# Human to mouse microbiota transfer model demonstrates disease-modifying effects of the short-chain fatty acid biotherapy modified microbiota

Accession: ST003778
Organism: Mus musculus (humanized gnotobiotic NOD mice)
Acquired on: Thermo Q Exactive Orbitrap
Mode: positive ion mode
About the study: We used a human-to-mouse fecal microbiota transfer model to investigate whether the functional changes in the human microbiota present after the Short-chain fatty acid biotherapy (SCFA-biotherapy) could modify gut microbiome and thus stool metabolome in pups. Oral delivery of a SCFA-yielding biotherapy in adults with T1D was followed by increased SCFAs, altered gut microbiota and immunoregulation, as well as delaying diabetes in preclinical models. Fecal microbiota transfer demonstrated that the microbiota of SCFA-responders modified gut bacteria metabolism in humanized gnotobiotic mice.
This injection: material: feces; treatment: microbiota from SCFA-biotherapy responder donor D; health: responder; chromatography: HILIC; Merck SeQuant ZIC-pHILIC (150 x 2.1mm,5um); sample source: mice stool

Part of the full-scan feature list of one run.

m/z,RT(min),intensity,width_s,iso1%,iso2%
149.1309,18.03,3.1e6,23,-,-
147.1130,18.03,2.3e6,25,-,-
148.0871,18.03,1.6e6,18,-,-
200.1287,18.03,1.4e6,36,-,-
148.1211,18.05,5.1e6,22,-,-
148.1537,18.05,4.5e6,11,-,-
351.1764,18.05,2.8e6,34,-,-
348.1921,18.05,2.7e6,33,-,-
148.1432,18.07,4.2e6,21,-,-
294.1816,18.10,5.6e6,29,-,-
254.1502,18.10,3.4e6,24,-,-
310.0755,18.10,1.3e6,39,-,-
148.1459,18.11,5.1e6,22,-,-
234.0775,18.11,2.4e6,56,-,-
376.1835,18.11,1.3e6,22,-,-
148.1174,18.13,4.2e6,7,-,-
481.2144,18.13,3.3e6,31,-,-
148.1095,18.13,2.7e6,8,-,-
150.1376,18.13,2.5e6,25,-,-
191.1031,18.13,2.5e6,16,-,-
97.9914,18.14,3.4e6,67,-,-
148.0844,18.14,1.7e6,9,-,-
164.0920,18.16,1.3e6,28,-,-
475.3261,18.17,1.4e6,78,-,-
116.0820,18.19,4.1e6,50,-,-
220.1548,18.19,4.1e6,33,9,-
148.1578,18.19,2.1e6,8,-,-
325.1789,18.19,1.2e6,42,-,-
275.1358,18.21,1.1e6,12,-,-
224.1133,18.22,3.7e6,33,-,-
290.1719,18.22,1.6e6,28,-,-
238.1553,18.24,3.6e6,78,13,-
324.6793,18.24,2.2e6,33,-,-
307.1772,18.24,2.0e6,55,-,-
323.1970,18.24,1.6e6,25,-,-
383.1234,18.27,1.1e6,18,-,-
362.1667,18.32,1.3e6,16,-,-
359.1549,18.32,1.3e6,17,35,-
425.2140,18.39,1.2e6,18,-,-
334.1766,18.42,2.4e6,29,-,-
267.1567,18.44,1.3e6,20,-,-
211.1446,18.47,1.5e6,86,-,-
188.1161,18.47,1.2e6,11,-,-
289.1549,18.47,1.1e6,41,-,-
330.1818,18.56,2.1e6,45,-,-
132.1386,18.58,1.4e6,25,-,-
376.2166,18.58,1.1e6,52,-,-
375.2128,18.75,4.7e6,56,-,-
316.1367,18.78,1.3e6,17,-,-
125.0905,18.80,1.6e6,35,-,-
199.1196,18.83,1.4e6,28,-,-
304.1658,18.84,1.2e6,100,-,-
279.1708,18.86,1.3e6,23,-,-
106.0864,18.87,2.0e6,34,-,-
267.1909,18.87,1.1e6,24,-,-
320.1823,18.90,1.9e6,12,28,-
355.2230,18.92,2.9e6,33,27,-
241.1552,18.93,5.0e6,47,-,-
118.0864,18.93,1.6e6,105,-,-
143.1182,18.95,4.6e6,31,-,-
116.0708,18.95,2.6e6,42,-,-
126.0916,18.95,2.5e6,31,-,-
191.1548,18.95,1.5e6,83,-,-
309.1451,18.98,1.5e6,32,-,-
171.1132,19.01,1.9e6,141,-,-
293.1712,19.06,3.9e6,32,-,-
281.1864,19.06,2.1e6,30,-,-
193.1342,19.07,2.2e6,56,-,-
278.1869,19.09,1.1e6,32,-,-
182.1028,19.10,3.1e6,38,-,-
137.1076,19.15,1.8e6,39,-,-
352.1796,19.15,1.6e6,19,-,-
183.1133,19.17,1.2e6,32,-,-
345.2024,19.18,1.5e6,28,-,-
318.1816,19.18,1.2e6,50,33,-
157.1339,19.23,2.1e6,31,-,-
270.1816,19.24,2.4e6,38,-,-
296.1344,19.31,1.1e6,68,-,-
208.1548,19.32,1.3e6,25,-,-
346.1765,19.35,3.8e6,41,-,-
205.1553,19.40,2.2e6,28,-,-
167.1183,19.46,3.5e6,60,-,-
319.1622,19.48,5.5e6,23,-,-
398.2038,19.48,2.4e6,58,-,-
296.1972,19.51,2.7e6,46,20,-
454.3475,19.53,4.9e6,232,-,-
161.1289,19.53,3.0e6,33,-,-
233.1612,19.53,1.8e6,20,-,-
242.1613,19.53,1.4e6,27,-,-
295.1656,19.53,1.4e6,44,-,-
320.1644,19.53,1.2e6,25,-,-
364.1866,19.59,1.9e6,45,-,-
282.1573,19.61,1.2e6,20,-,-
345.1815,19.64,1.5e6,30,-,-
209.1290,19.65,5.1e6,37,-,-
316.1746,19.65,3.3e6,28,17,-
304.0492,19.67,1.9e6,13,-,-
409.1969,19.73,2.4e6,39,-,-
311.1968,19.73,1.1e6,51,-,-
254.1869,19.75,1.4e6,66,-,-
332.1971,19.75,1.1e6,42,-,-
267.1709,19.76,5.4e6,39,-,-
273.1565,19.76,1.9e6,18,19,13
212.1610,19.76,1.2e6,27,-,-
214.1463,19.76,1.2e6,29,-,-
265.1549,19.83,1.2e6,45,-,-
280.1398,19.84,1.4e6,27,-,-
213.1355,19.86,2.2e6,14,-,-
148.0971,19.87,5.1e6,58,-,-
341.2629,19.87,4.4e6,103,-,-
260.1972,19.87,2.3e6,19,20,-
196.1168,19.87,2.0e6,28,-,-
326.2078,19.87,2.0e6,39,-,-
157.5972,19.87,1.2e6,18,-,-
231.1345,19.89,1.8e6,24,-,-
149.0236,19.89,1.2e6,143,-,-
237.1240,19.89,1.1e6,38,-,-
194.1181,19.91,1.9e6,135,-,-
131.1181,19.91,1.2e6,24,-,-
271.1656,19.92,3.4e6,42,-,-
248.1430,19.92,2.8e6,29,-,-
428.2150,19.92,2.1e6,26,-,-
238.1646,19.94,2.6e6,36,-,-
136.0971,19.94,2.1e6,36,-,-
368.2178,19.94,1.1e6,31,-,-
376.1952,19.95,5.8e6,27,20,-
147.1131,19.95,5.0e6,26,-,-
228.1433,19.95,3.2e6,29,-,-
308.1972,19.95,1.7e6,42,-,-
288.1711,19.95,1.4e6,31,-,-
311.1604,19.95,1.1e6,30,-,-
401.2400,19.95,1.1e6,16,-,-
255.1456,19.97,1.5e6,20,-,-
260.1497,19.98,1.3e6,28,-,-
250.1655,19.98,1.1e6,52,-,-
290.1505,20.00,2.0e6,22,-,-
407.2295,20.00,1.3e6,29,-,-
350.1714,20.00,1.2e6,19,-,-
207.1133,20.06,2.1e6,29,-,-
370.2334,20.06,2.1e6,21,24,-
387.2493,20.06,1.1e6,89,-,-
357.1780,20.09,4.7e6,19,20,-
362.2014,20.09,1.7e6,25,-,-
205.1552,20.09,1.3e6,21,-,-
231.1708,20.09,1.3e6,23,-,-
266.1604,20.11,5.6e6,22,-,-
274.2130,20.11,5.0e6,17,17,-
256.1658,20.11,3.3e6,25,-,-
435.2605,20.11,1.1e6,21,-,-
405.2502,20.11,1.1e6,19,-,-
267.1343,20.13,1.2e6,29,-,-
138.1119,20.14,2.0e6,18,-,-
179.0925,20.16,2.3e6,19,20,-
306.1815,20.16,1.3e6,24,-,-
206.1393,20.19,1.1e6,24,-,-
537.2455,20.21,1.7e6,16,28,-
338.2075,20.21,1.7e6,42,-,-
374.2048,20.21,1.1e6,17,-,-
380.1820,20.22,6.1e6,17,20,-
373.2337,20.22,5.4e6,459,-,-
393.1694,20.22,5.0e6,21,-,-
465.2713,20.22,4.3e6,12,27,-
215.6552,20.22,3.3e6,9,-,-
348.1918,20.22,3.2e6,24,21,-
449.2402,20.22,2.9e6,20,31,-
303.1671,20.22,1.5e6,13,-,-
295.1657,20.24,1.4e6,22,-,-
283.1846,20.24,1.2e6,17,-,-
309.1657,20.25,4.2e6,42,-,-
264.1711,20.25,3.6e6,27,-,-
137.1075,20.25,3.2e6,32,-,-
393.2240,20.25,2.3e6,34,-,-
128.9537,20.25,1.3e6,76,-,-
246.1347,20.25,1.3e6,19,-,-
351.2507,20.25,1.2e6,43,-,-
248.6353,20.27,1.5e6,11,-,-
286.1764,20.27,1.3e6,18,-,-
394.1726,20.28,1.3e6,14,-,-
285.1448,20.28,1.2e6,18,-,-
398.1928,20.30,3.4e6,14,-,-
298.1761,20.30,1.4e6,17,-,-
313.1757,20.30,1.3e6,25,-,-
367.1862,20.30,1.3e6,12,-,-
224.1764,20.30,1.1e6,6,-,-
419.2284,20.30,1.1e6,4,-,-
292.1514,20.32,5.0e6,18,-,-
234.0776,20.32,3.5e6,89,-,-
280.1659,20.32,2.8e6,23,-,-
336.1920,20.32,2.7e6,14,-,-
392.2175,20.32,1.7e6,13,-,-
263.1612,20.32,1.4e6,11,-,-
225.1237,20.32,1.3e6,21,-,-
158.6153,20.32,1.2e6,11,-,-
341.1711,20.33,1.6e6,9,-,-
151.5802,20.35,5.8e6,15,-,-
155.1180,20.36,2.3e6,19,-,-
114.1276,20.38,1.7e6,17,-,-
141.1143,20.38,1.2e6,8,-,-
128.6230,20.39,4.9e6,14,-,-
199.1809,20.39,3.0e6,10,-,-
